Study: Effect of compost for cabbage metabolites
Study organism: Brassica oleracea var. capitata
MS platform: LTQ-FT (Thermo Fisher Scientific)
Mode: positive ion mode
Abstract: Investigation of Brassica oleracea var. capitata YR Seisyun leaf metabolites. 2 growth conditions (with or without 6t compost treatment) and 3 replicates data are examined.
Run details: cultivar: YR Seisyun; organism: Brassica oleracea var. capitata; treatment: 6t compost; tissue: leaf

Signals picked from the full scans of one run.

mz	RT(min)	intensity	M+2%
609.230	3.49	1.1e4	-
811.458	3.49	9.7e3	-
818.897	3.49	9.3e3	-
304.629	3.49	8.8e3	-
312.000	3.49	8.3e3	-
306.980	3.49	8.2e3	-
308.977	3.49	7.8e3	-
154.999	3.49	7.5e3	-
608.265	3.49	7.1e3	-
305.143	3.49	7.0e3	-
810.477	3.49	6.9e3	-
834.409	3.51	1.9e4	-
1101.771	3.51	1.0e4	-
203.096	3.51	9.6e3	-
154.998	3.51	9.5e3	-
153.999	3.51	9.0e3	-
154.001	3.51	7.5e3	-
117.589	3.51	7.2e3	-
1360.760	3.54	3.5e4	-
1114.553	3.54	3.4e4	-
235.176	3.54	3.3e4	-
405.196	3.54	3.2e4	-
304.634	3.54	3.1e4	-
405.447	3.54	3.0e4	-
311.992	3.54	2.6e4	-
1101.618	3.54	2.5e4	-
818.398	3.54	2.1e4	-
612.290	3.54	1.9e4	-
1080.217	3.54	1.7e4	-
1080.554	3.54	1.6e4	-
405.201	3.54	1.5e4	-
579.270	3.54	1.5e4	-
376.028	3.54	1.2e4	-
153.998	3.54	1.1e4	-
265.952	3.54	1.1e4	-
1495.799	3.54	1.1e4	-
378.025	3.54	1.0e4	-
154.997	3.54	9.9e3	-
829.392	3.54	9.3e3	-
223.505	3.54	9.3e3	-
